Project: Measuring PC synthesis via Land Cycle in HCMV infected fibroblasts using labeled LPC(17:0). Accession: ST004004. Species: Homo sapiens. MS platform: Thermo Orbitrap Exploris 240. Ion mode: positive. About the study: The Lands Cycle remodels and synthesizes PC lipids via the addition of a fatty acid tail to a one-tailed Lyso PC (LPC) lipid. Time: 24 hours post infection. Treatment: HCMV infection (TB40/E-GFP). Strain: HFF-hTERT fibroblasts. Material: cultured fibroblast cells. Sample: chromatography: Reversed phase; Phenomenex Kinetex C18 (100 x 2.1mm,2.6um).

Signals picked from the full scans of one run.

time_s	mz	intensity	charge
365	485.400	1.0e5	-
365	913.492	7.2e4	1
365	210.121	5.4e4	-
366	425.362	4.2e5	1
366	969.791	3.1e5	1
366	1022.661	1.8e5	-
366	1044.643	1.3e5	1
366	1167.735	1.2e5	1
366	931.718	9.5e4	-
366	821.637	8.2e4	-
367	776.579	4.6e5	1
367	674.504	1.6e5	1
367	405.300	8.2e4	-
367	720.517	5.8e4	1
367	371.307	5.6e4	-
368	719.569	2.7e5	1
368	812.542	2.3e5	1
368	817.498	2.1e5	1
368	673.527	1.6e5	1
368	1027.833	1.4e5	1
368	490.316	1.2e5	-
368	546.488	9.2e4	-
368	769.498	8.3e4	-
368	839.479	7.4e4	1
368	772.548	5.9e4	-
368	372.101	5.5e4	-
368	862.558	1.2e5	1
368	514.421	8.4e4	-
368	399.264	7.8e4	-
368	741.551	6.0e4	-
368	658.481	5.3e4	-
368	338.284	5.2e4	-
370	887.692	1.2e5	1
370	1010.661	1.1e5	1
370	1032.643	7.4e4	-
370	590.433	5.9e4	-
371	520.436	5.2e5	-
371	934.639	2.7e5	1
371	1244.784	1.8e5	1
371	506.420	1.1e5	-
371	661.528	9.9e4	1
371	507.424	7.9e4	-
371	1293.747	7.5e4	1
371	1085.876	7.4e4	1
371	488.467	6.0e4	-
371	532.436	5.5e4	-
371	586.438	5.4e4	-
372	441.298	3.8e5	-
372	774.564	1.4e5	-
372	922.652	6.6e4	1
372	869.509	6.5e4	-
372	543.442	6.1e4	-
373	865.495	5.4e5	1
373	821.532	5.0e5	1
373	850.250	4.4e5	1
373	339.289	3.9e5	-
373	385.274	3.2e5	1
373	547.520	2.8e5	1
373	803.521	2.0e5	1
373	679.598	1.4e5	1
373	933.483	1.2e5	1
373	268.300	7.9e4	-
373	927.466	6.6e4	-
373	445.305	6.1e4	-
373	909.502	5.7e4	-
373	923.454	5.4e4	-
373	750.564	1.5e5	1
373	508.369	1.1e5	-
373	478.410	8.6e4	-
374	1040.672	4.5e5	1
374	790.558	1.9e5	1
374	521.439	1.8e5	1
374	795.514	1.2e5	1
374	843.666	1.2e5	-
374	775.567	8.5e4	-
375	1181.751	3.4e5	1
375	503.414	3.0e5	-
375	1062.654	2.5e5	1
375	1203.733	2.1e5	1
375	357.300	1.4e5	-
375	442.301	1.2e5	-
375	888.574	6.3e4	-
376	819.514	7.8e4	1
377	716.229	1.5e5	1
377	814.559	1.1e5	1
377	721.585	8.3e4	1
377	738.608	6.0e4	-
377	845.530	2.1e5	-
377	717.554	1.9e5	1
377	867.512	9.2e4	1
377	857.514	8.1e4	1
377	876.574	6.3e4	-
377	421.329	5.8e4	-
378	864.574	2.7e5	1
378	869.529	2.2e5	1
378	840.574	2.0e5	1
378	900.558	1.3e5	1
378	575.503	1.0e5	1
378	1251.755	9.3e4	-
378	1229.773	8.0e4	-
379	859.532	1.3e5	1
379	799.640	1.0e5	1
379	903.495	9.8e4	1
379	504.426	9.2e4	1
379	676.491	8.1e4	-
379	891.511	7.9e4	-
379	852.558	7.6e4	1
379	801.583	6.3e4	-
379	687.543	6.2e4	-
379	365.304	5.4e4	-
380	507.366	4.1e5	-
380	876.558	2.9e5	1
380	881.514	2.8e5	1
380	599.503	2.3e5	1
380	1108.629	1.2e5	1
380	520.508	1.2e5	-
380	722.533	7.1e4	-
380	588.511	6.1e4	-
380	1176.617	5.9e4	-
381	1090.666	3.9e5	1
381	1006.666	3.0e5	1
381	341.268	2.3e5	1
381	1072.655	2.1e5	1
381	1050.673	2.1e5	1
381	1104.618	1.6e5	1
381	1114.646	1.5e5	1
381	1062.632	1.5e5	1
381	1041.703	1.4e5	-
381	766.558	1.1e5	-
381	1131.637	1.1e5	1
381	850.615	9.9e4	1
381	749.532	9.4e4	-
381	1089.670	8.6e4	-
381	544.457	7.9e4	-
381	796.650	7.5e4	-
381	1125.797	7.5e4	-
381	566.454	7.4e4	-
381	1134.673	7.4e4	-
381	313.274	6.7e4	-
381	680.522	6.4e4	-
381	523.340	5.6e4	-
382	697.525	6.3e5	1
382	395.350	2.8e5	-
382	771.514	2.5e5	1
382	572.488	1.3e5	-
382	373.368	1.3e5	-
382	816.574	1.3e5	-
382	793.496	6.4e4	-
382	794.499	5.6e4	-
382	705.554	5.2e4	-
382	721.645	2.5e5	1
382	926.574	1.2e5	1
382	878.619	1.2e5	1
382	1042.686	6.8e4	-
382	931.531	6.0e4	1
383	765.512	1.1e5	-
383	900.600	8.7e4	-
383	799.548	5.3e4	-
384	625.519	5.5e5	1
384	929.511	3.3e5	1
384	755.614	8.3e4	-
384	997.499	7.8e4	-
384	536.504	6.7e4	-
384	362.339	6.1e4	-
384	455.313	5.7e4	-
385	885.547	3.6e5	1
385	876.631	8.7e4	-
386	433.331	1.1e5	-
386	399.383	1.0e5	-
386	489.415	8.1e4	-
386	534.452	7.4e4	-
386	900.631	6.1e4	-
386	578.499	5.7e4	-
386	817.577	5.6e4	-
387	775.548	4.6e5	1
387	819.511	4.5e5	1
387	421.365	1.9e5	1
387	757.537	1.4e5	1
387	887.498	1.2e5	1
387	397.368	8.3e4	-
387	876.668	5.9e4	-
387	592.470	5.3e4	-
387	881.482	5.2e4	-
387	437.360	1.7e5	-
387	748.548	1.3e5	-
387	846.533	8.9e4	1
387	608.465	8.7e4	1
387	734.496	8.1e4	-
388	933.545	7.4e4	1
388	388.355	5.6e4	-
389	702.506	5.9e5	1
389	1026.692	5.6e5	1
389	1048.674	3.8e5	1
389	928.589	1.1e5	1
389	842.590	8.2e4	1
389	467.493	5.4e4	-
389	634.480	5.3e4	-
390	753.525	1.7e5	-
390	801.552	1.6e5	1
390	844.614	1.3e5	-
390	808.510	1.3e5	1
390	240.269	9.8e4	-
390	952.593	9.7e4	-
390	738.564	7.3e4	1
390	651.534	5.7e4	-
391	791.528	1.5e5	1
391	690.507	1.1e5	-
391	890.574	1.0e5	1
391	520.509	9.4e4	-
391	640.587	9.1e4	1
391	700.489	8.7e4	-
391	895.529	8.2e4	1
391	431.352	8.0e4	-
391	926.647	6.5e4	-
391	613.519	6.1e4	-
391	490.462	5.7e4	-
391	420.219	5.4e4	-
391	781.499	5.2e4	-
391	924.268	4.1e5	1
391	463.378	2.4e5	1
391	445.368	1.4e5	1
391	536.504	1.3e5	1
391	480.405	5.8e4	-
391	806.553	5.4e4	-
392	677.559	4.5e5	1
392	1038.692	1.8e5	1
392	1277.771	1.1e5	1
392	915.723	9.6e4	-
392	1060.674	9.6e4	1
392	1255.788	9.2e4	1
392	866.589	8.2e4	1
392	699.541	6.6e4	-
392	576.496	6.0e4	-
393	835.545	6.4e4	-
393	738.624	6.3e4	-
394	577.519	4.1e5	-
394	859.530	3.4e5	1
394	878.574	3.0e5	1
394	883.530	2.8e5	1
394	854.574	2.8e5	1
394	818.590	2.6e5	1
394	601.519	2.5e5	1
394	823.545	2.5e5	1
394	741.551	2.1e5	1
394	837.548	1.8e5	1
394	881.511	1.6e5	1
394	861.549	1.3e5	1
394	905.511	1.1e5	1
394	801.563	9.0e4	-
395	548.504	2.9e5	1
395	469.365	2.7e5	1
395	365.305	7.4e4	-
395	403.276	5.6e4	-
396	711.541	5.6e5	1
396	401.279	1.4e5	-
396	562.519	1.4e5	1
396	1209.782	1.4e5	1
396	1231.764	8.7e4	-
396	730.528	8.4e4	-
396	732.554	7.9e4	1
396	480.418	6.4e4	-
396	761.515	5.6e4	-
397	738.549	2.7e5	1
397	726.504	2.7e5	-
397	698.556	1.6e5	1
397	716.567	1.6e5	-
397	764.522	9.8e4	1
397	794.491	5.7e4	-
398	712.527	1.1e5	1
398	779.527	7.4e4	-
399	864.640	2.2e5	1
399	886.621	1.6e5	-
399	790.247	1.6e5	1
399	528.404	1.3e5	1
399	299.062	8.6e4	-
399	221.117	7.0e4	-
400	863.563	3.8e5	1
400	342.017	3.6e5	-
400	638.655	2.9e5	1
400	907.527	2.6e5	1
400	324.986	2.6e5	-
400	1235.798	2.5e5	1
400	401.075	2.3e5	1
400	342.997	1.7e5	-
400	624.640	1.0e5	-
400	449.114	8.3e4	-
400	559.517	7.1e4	-
401	577.519	6.4e5	1
401	373.044	4.7e5	1
401	357.013	2.7e5	1
401	766.558	2.6e5	1
401	1257.780	2.2e5	1
401	955.527	1.5e5	1
401	225.043	1.4e5	-
401	466.140	1.3e5	-
401	749.532	1.0e5	-
401	800.519	9.4e4	-
401	282.279	6.9e4	-
401	852.552	6.5e4	-
401	489.146	5.4e4	-
401	718.529	5.2e4	-
401	928.589	6.6e5	1
401	933.546	4.2e5	1
401	878.646	2.8e5	1
401	771.514	2.6e5	1
401	651.534	2.4e5	1
401	447.347	1.8e5	-
401	427.295	1.0e5	-
401	251.164	8.7e4	-
402	632.528	5.3e5	1
402	553.390	3.7e5	1
402	1061.484	1.0e5	-
402	714.504	9.7e4	-
402	506.441	5.5e4	-
403	716.522	6.4e5	1
403	988.683	5.1e5	1
403	721.460	4.5e5	1
403	999.514	4.1e5	1
403	715.574	3.9e5	-
403	925.516	2.4e5	1
403	993.497	1.6e5	-
403	957.524	1.2e5	-
403	618.512	1.1e5	-
403	638.499	9.6e4	-
403	506.433	8.3e4	-
403	972.634	6.9e4	-
403	503.356	5.9e4	-
404	750.563	4.4e5	1
404	766.537	3.6e5	-
404	721.585	3.4e5	-
404	612.519	2.6e5	-
404	782.569	2.1e5	-
404	799.545	1.3e5	-
404	802.595	1.2e5	1
404	663.453	1.2e5	-
404	794.589	1.1e5	-
404	828.553	1.0e5	-
404	826.595	9.8e4	-
404	989.485	9.7e4	-
404	1016.504	8.9e4	-
404	544.457	8.9e4	-
404	427.173	8.5e4	-
404	467.262	6.6e4	-
405	661.527	2.6e5	1
405	947.501	1.4e5	-
405	419.243	9.2e4	-
405	572.488	6.4e5	1
405	1074.690	4.3e5	1
405	557.452	2.3e5	-
405	716.577	1.9e5	-
406	551.371	5.3e5	1
406	520.509	5.0e5	-
406	897.545	3.6e5	1
406	892.589	3.5e5	1
406	723.049	3.3e5	-
406	341.268	3.2e5	-
406	691.575	2.8e5	-
406	513.415	2.2e5	-
406	776.519	1.6e5	-
406	785.588	1.4e5	-
406	617.544	1.0e5	-
407	787.526	6.4e5	1
407	875.563	3.2e5	-
407	743.586	3.1e5	1
407	419.262	1.7e5	-
407	826.535	1.7e5	1
407	395.226	1.5e5	-
407	762.505	1.4e5	-
408	935.560	5.0e5	1
408	1283.796	3.7e5	-
408	653.549	3.4e5	-
408	757.043	3.2e5	2
408	759.549	3.1e5	2
408	771.549	2.6e5	-
408	914.582	2.2e5	-
408	913.579	2.1e5	-
408	400.181	2.0e5	-
408	1285.802	1.8e5	-
408	918.605	1.8e5	-
408	881.557	1.7e5	-
408	929.517	1.4e5	-
408	813.569	1.2e5	-
408	878.521	1.0e5	-
409	783.514	6.3e5	-
409	861.530	4.3e5	1
409	760.584	2.0e5	-
409	884.575	1.5e5	-
409	371.264	1.3e5	-
409	699.254	1.2e5	-
410	776.579	4.6e5	1
410	811.536	3.1e5	-
410	727.062	2.9e5	-
410	371.101	2.8e5	-
410	1077.341	2.7e5	-
410	823.523	2.2e5	1
410	572.436	2.1e5	-
410	806.559	2.1e5	-
410	504.404	1.6e5	-
410	766.023	1.5e5	-
410	808.584	1.4e5	1
